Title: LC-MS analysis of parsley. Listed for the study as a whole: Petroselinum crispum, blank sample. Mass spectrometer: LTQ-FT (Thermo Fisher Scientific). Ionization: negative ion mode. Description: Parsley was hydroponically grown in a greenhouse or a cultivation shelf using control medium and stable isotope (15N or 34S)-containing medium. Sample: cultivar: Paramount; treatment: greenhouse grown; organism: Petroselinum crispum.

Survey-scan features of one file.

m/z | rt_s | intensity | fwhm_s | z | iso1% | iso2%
1077.3305 | 2385 | 7.2e4 | 12 | 1 | 49 | 16
691.3003 | 2385 | 5.3e4 | 16 | 1 | 34 | -
1157.3572 | 2385 | 5.3e4 | 16 | 1 | 55 | 26
699.2531 | 2385 | 3.4e4 | 16 | - | - | -
499.1461 | 2385 | 2.4e4 | 16 | 1 | 22 | -
811.1936 | 2385 | 2.3e4 | 16 | - | - | -
805.3501 | 2385 | 1.7e4 | 12 | 1 | 47 | -
385.1871 | 2387 | 8.1e4 | 14 | 1 | 19 | -
817.3859 | 2387 | 5.6e4 | 10 | 1 | 36 | -
593.1515 | 2387 | 2.9e4 | 24 | - | - | -
823.3605 | 2387 | 2.8e4 | 14 | 1 | 46 | -
581.6041 | 2387 | 2.6e4 | 45 | - | - | -
480.4577 | 2387 | 1.8e4 | 24 | - | - | -
719.3133 | 2387 | 1.7e4 | 12 | - | - | -
683.2590 | 2389 | 4.7e4 | 26 | 1 | 28 | -
813.3758 | 2389 | 4.3e4 | 12 | 1 | 35 | -
437.1668 | 2389 | 3.2e4 | 18 | 1 | 25 | -
603.2333 | 2389 | 3.1e4 | 16 | 1 | 33 | -
1015.4425 | 2389 | 2.3e4 | 10 | 1 | 49 | -
613.9124 | 2389 | 1.9e4 | 41 | - | - | -
448.1828 | 2389 | 1.9e4 | 16 | - | - | -
421.1638 | 2389 | 1.7e4 | 14 | - | - | -
889.3916 | 2390 | 8.8e4 | 16 | 1 | 43 | 20
679.1519 | 2390 | 5.0e4 | 16 | 1 | 26 | -
917.3294 | 2390 | 4.5e4 | 14 | 1 | 42 | -
581.6154 | 2390 | 2.2e4 | 16 | - | - | -
985.4140 | 2390 | 1.9e4 | 22 | 1 | 52 | -
650.0426 | 2390 | 1.9e4 | 14 | - | - | -
913.3199 | 2392 | 2.6e4 | 14 | 1 | 35 | -
526.2335 | 2392 | 2.0e4 | 10 | - | - | -
581.6263 | 2392 | 2.0e4 | 8 | - | - | -
1111.3507 | 2394 | 7.4e4 | 14 | 1 | 54 | 17
1107.3405 | 2394 | 4.6e4 | 12 | 1 | 53 | 21
993.3455 | 2394 | 3.1e4 | 16 | 1 | 47 | 22
650.0313 | 2394 | 1.9e4 | 14 | - | - | -
1187.3673 | 2396 | 6.2e4 | 12 | 1 | 64 | 27
669.1677 | 2396 | 4.0e4 | 14 | 1 | 33 | -
449.1669 | 2396 | 3.5e4 | 28 | 1 | 23 | -
553.1568 | 2396 | 2.4e4 | 14 | 1 | 21 | -
1233.3730 | 2396 | 2.4e4 | 12 | 1 | 65 | -
567.2661 | 2396 | 2.1e4 | 18 | 1 | 31 | -
544.2040 | 2396 | 2.1e4 | 16 | 1 | 26 | -
459.1874 | 2399 | 7.0e4 | 26 | 1 | 22 | 10
477.1042 | 2399 | 3.3e4 | 12 | 1 | 19 | -
695.3162 | 2399 | 2.5e4 | 12 | 1 | 34 | -
519.1149 | 2399 | 1.9e4 | 12 | 1 | 32 | -
665.1359 | 2401 | 2.9e4 | 16 | 1 | 34 | -
497.2242 | 2403 | 6.4e4 | 21 | 1 | 19 | -
401.1851 | 2403 | 2.4e4 | 15 | - | - | -
526.2027 | 2403 | 1.8e4 | 19 | - | - | -
551.1775 | 2405 | 2.5e4 | 17 | - | - | -
629.2089 | 2405 | 2.2e4 | 15 | - | - | -
581.5934 | 2405 | 1.9e4 | 17 | - | - | -
771.1983 | 2405 | 1.8e4 | 15 | 1 | 31 | -
498.1619 | 2407 | 7.7e4 | 19 | 1 | 21 | -
477.1981 | 2407 | 7.1e4 | 31 | 1 | 19 | -
713.1569 | 2407 | 2.3e4 | 21 | 1 | 35 | -
379.1975 | 2409 | 4.3e4 | 15 | 1 | 16 | -
563.2348 | 2409 | 3.6e4 | 25 | 1 | 25 | -
547.2400 | 2409 | 3.4e4 | 29 | 1 | 26 | -
775.2659 | 2409 | 2.2e4 | 12 | 1 | 45 | -
571.2249 | 2413 | 2.3e4 | 15 | 1 | 19 | -
289.1296 | 2415 | 3.3e4 | 17 | 1 | 14 | -
779.2763 | 2415 | 3.1e4 | 23 | 1 | 38 | -
795.3290 | 2415 | 3.0e4 | 17 | 1 | 32 | -
839.3187 | 2415 | 1.9e4 | 15 | 1 | 39 | -
593.2816 | 2415 | 1.8e4 | 15 | 1 | 29 | -
679.2824 | 2418 | 2.4e4 | 21 | - | - | -
965.3870 | 2418 | 2.4e4 | 17 | 1 | 53 | -
803.3553 | 2418 | 2.2e4 | 15 | 1 | 45 | -
581.5821 | 2418 | 1.9e4 | 11 | - | - | -
526.1955 | 2418 | 1.8e4 | 21 | - | - | -
485.2245 | 2420 | 2.8e4 | 17 | 1 | 15 | -
721.3287 | 2420 | 2.6e4 | 13 | 1 | 36 | -
1113.3664 | 2420 | 2.6e4 | 13 | 1 | 57 | -
327.1088 | 2420 | 2.4e4 | 21 | - | - | -
439.2189 | 2420 | 2.3e4 | 13 | 1 | 21 | -
595.1306 | 2420 | 2.2e4 | 17 | 1 | 26 | -
679.1521 | 2420 | 2.0e4 | 17 | - | - | -
526.2034 | 2420 | 1.7e4 | 11 | - | - | -
595.2246 | 2422 | 2.3e4 | 19 | 1 | 33 | -
613.2141 | 2422 | 2.1e4 | 17 | 1 | 28 | -
891.3868 | 2422 | 1.9e4 | 11 | 1 | 53 | -
403.1613 | 2422 | 1.8e4 | 45 | - | - | -
1189.3832 | 2424 | 4.1e4 | 11 | 1 | 56 | 22
969.4185 | 2424 | 3.3e4 | 30 | 1 | 50 | -
338.0885 | 2424 | 3.2e4 | 23 | 1 | 20 | -
529.1204 | 2424 | 1.7e4 | 23 | 1 | 25 | -
967.4025 | 2426 | 5.1e4 | 23 | 1 | 54 | -
797.3452 | 2426 | 5.1e4 | 11 | 1 | 34 | -
337.1506 | 2426 | 4.4e4 | 17 | 1 | 11 | -
801.3763 | 2426 | 3.3e4 | 10 | 1 | 33 | -
526.2158 | 2426 | 2.4e4 | 23 | - | - | -
881.4018 | 2426 | 1.8e4 | 15 | 1 | 35 | -
449.1669 | 2426 | 1.7e4 | 44 | - | - | -
973.4491 | 2428 | 6.7e4 | 12 | 1 | 49 | 9
971.4342 | 2428 | 3.9e4 | 19 | 1 | 45 | -
793.2954 | 2428 | 2.0e4 | 12 | 1 | 40 | -
499.1955 | 2428 | 1.9e4 | 14 | - | - | -
526.2101 | 2430 | 3.4e4 | 18 | - | - | -
635.1656 | 2430 | 2.4e4 | 17 | 1 | 33 | -
781.1464 | 2432 | 4.4e4 | 16 | - | - | -
891.4070 | 2432 | 1.8e4 | 10 | 1 | 48 | -
597.1462 | 2434 | 3.4e4 | 14 | 1 | 25 | -
526.2001 | 2434 | 1.7e4 | 25 | - | - | -
551.1776 | 2436 | 3.7e4 | 23 | - | - | -
811.1937 | 2438 | 2.5e4 | 14 | 1 | 33 | -
557.1879 | 2438 | 1.8e4 | 16 | 1 | 29 | -
549.2193 | 2438 | 1.7e4 | 59 | 1 | 29 | -
379.1612 | 2440 | 8.9e4 | 14 | 1 | 17 | -
647.2192 | 2440 | 5.4e4 | 19 | 1 | 24 | -
593.2089 | 2440 | 4.7e4 | 46 | 1 | 30 | -
367.1038 | 2440 | 2.0e4 | 25 | 1 | 19 | -
625.1411 | 2442 | 6.9e4 | 13 | 1 | 25 | -
619.1668 | 2442 | 4.7e4 | 13 | 1 | 33 | -
369.1589 | 2442 | 3.9e4 | 17 | 1 | 12 | -
535.2036 | 2442 | 3.0e4 | 36 | 1 | 31 | -
397.1871 | 2442 | 1.7e4 | 15 | 1 | 15 | -
525.2194 | 2444 | 4.2e4 | 21 | - | - | -
681.2977 | 2444 | 3.6e4 | 17 | 1 | 46 | -
649.2349 | 2447 | 6.1e4 | 19 | 1 | 35 | 10
341.0882 | 2447 | 3.4e4 | 19 | - | - | -
405.1770 | 2447 | 1.8e4 | 17 | - | - | -
605.2456 | 2447 | 1.8e4 | 19 | 1 | 31 | -
565.1568 | 2447 | 1.7e4 | 19 | 1 | 25 | -
573.1828 | 2449 | 4.3e4 | 17 | 1 | 24 | -
683.2402 | 2449 | 3.7e4 | 15 | 1 | 37 | -
499.1462 | 2449 | 3.2e4 | 19 | 1 | 29 | -
563.1985 | 2449 | 1.7e4 | 21 | 1 | 41 | -
565.1777 | 2451 | 6.3e4 | 27 | 1 | 26 | -
543.1360 | 2451 | 5.6e4 | 21 | 1 | 26 | -
341.1245 | 2451 | 5.3e4 | 15 | 1 | 21 | -
607.1883 | 2451 | 4.3e4 | 17 | 1 | 26 | -
519.1722 | 2451 | 2.6e4 | 27 | 1 | 26 | 81
923.2833 | 2451 | 2.1e4 | 13 | 1 | 36 | -
537.1981 | 2451 | 2.1e4 | 17 | 1 | 44 | -
801.2092 | 2453 | 4.9e4 | 13 | 1 | 32 | -
1013.4082 | 2453 | 2.4e4 | 15 | 1 | 47 | -
755.2040 | 2453 | 2.2e4 | 15 | 1 | 38 | -
1047.4283 | 2453 | 2.2e4 | 19 | 1 | 62 | -
685.2562 | 2453 | 1.9e4 | 13 | 1 | 24 | -
1121.4077 | 2453 | 1.7e4 | 13 | 1 | 76 | -
511.1673 | 2457 | 2.8e4 | 17 | 1 | 19 | 19
849.3039 | 2457 | 2.7e4 | 17 | 1 | 45 | -
973.4499 | 2457 | 2.5e4 | 17 | 1 | 56 | -
969.4183 | 2457 | 2.2e4 | 19 | - | - | -
589.1775 | 2459 | 5.8e4 | 22 | 1 | 30 | -
1245.3733 | 2459 | 4.2e4 | 11 | 1 | 53 | 24
461.1669 | 2459 | 4.2e4 | 15 | 1 | 26 | -
523.2038 | 2459 | 2.2e4 | 54 | 1 | 37 | -
618.2040 | 2459 | 1.9e4 | 19 | - | - | -
387.2028 | 2462 | 6.0e4 | 15 | 1 | 17 | -
415.1613 | 2462 | 5.3e4 | 27 | 1 | 21 | -
489.1042 | 2462 | 3.2e4 | 15 | 1 | 20 | -
475.1284 | 2462 | 2.9e4 | 29 | 1 | 21 | -
1169.3579 | 2462 | 2.8e4 | 13 | 1 | 65 | -
897.4339 | 2462 | 2.6e4 | 15 | 1 | 44 | -
859.4181 | 2462 | 2.4e4 | 15 | 1 | 34 | -
650.0289 | 2462 | 1.8e4 | 32 | - | - | -
581.6053 | 2462 | 1.7e4 | 11 | - | - | -
749.3600 | 2464 | 8.0e4 | 13 | 1 | 30 | 10
877.3708 | 2464 | 6.7e4 | 18 | 1 | 42 | -
737.1571 | 2464 | 3.3e4 | 18 | 1 | 34 | -
801.3546 | 2466 | 6.6e4 | 11 | 1 | 36 | -
723.3080 | 2466 | 5.8e4 | 11 | 1 | 26 | -
629.2089 | 2466 | 3.3e4 | 18 | 1 | 33 | -
823.3599 | 2466 | 3.2e4 | 18 | 1 | 54 | -
487.0920 | 2466 | 1.8e4 | 20 | 1 | 25 | -
581.6231 | 2466 | 1.8e4 | 16 | - | - | -
875.3549 | 2468 | 4.2e4 | 20 | 1 | 54 | -
707.3135 | 2468 | 2.3e4 | 18 | 1 | 35 | -
413.1456 | 2471 | 8.8e4 | 18 | 1 | 21 | -
679.3395 | 2471 | 7.7e4 | 14 | 1 | 28 | -
827.2971 | 2471 | 7.1e4 | 14 | 1 | 34 | 10
487.1461 | 2471 | 4.8e4 | 20 | 1 | 19 | -
567.2662 | 2471 | 2.1e4 | 16 | 1 | 33 | -
523.2764 | 2471 | 1.8e4 | 14 | 1 | 25 | -
445.2114 | 2473 | 5.4e4 | 14 | 1 | 21 | -
605.1517 | 2473 | 5.1e4 | 14 | 1 | 28 | -
759.3082 | 2473 | 3.3e4 | 20 | 1 | 33 | -
767.2042 | 2473 | 2.0e4 | 14 | 1 | 51 | -
561.1828 | 2475 | 3.3e4 | 18 | 1 | 33 | -
526.2213 | 2475 | 1.7e4 | 50 | - | - | -
471.2450 | 2477 | 6.2e4 | 13 | 1 | 25 | -
365.1820 | 2477 | 4.1e4 | 16 | 1 | 19 | -
711.3447 | 2477 | 2.4e4 | 48 | - | - | -
629.2451 | 2480 | 8.3e4 | 18 | 1 | 31 | -
565.2505 | 2480 | 4.3e4 | 28 | - | - | -
587.1623 | 2480 | 2.2e4 | 25 | 1 | 23 | -
503.1774 | 2482 | 4.3e4 | 16 | 1 | 22 | -
973.4499 | 2482 | 2.4e4 | 11 | 1 | 64 | -
971.4339 | 2482 | 2.1e4 | 15 | 1 | 58 | -
723.1775 | 2484 | 4.0e4 | 17 | 1 | 36 | -
385.1144 | 2484 | 3.8e4 | 22 | 1 | 17 | -
519.1147 | 2484 | 2.9e4 | 17 | 1 | 25 | -
485.2245 | 2484 | 2.3e4 | 15 | 1 | 23 | -
767.1677 | 2484 | 1.7e4 | 23 | 1 | 34 | -
875.3190 | 2486 | 6.3e4 | 13 | 1 | 47 | 9
785.3447 | 2486 | 2.6e4 | 13 | 1 | 37 | -
921.3248 | 2486 | 2.1e4 | 13 | 1 | 40 | -
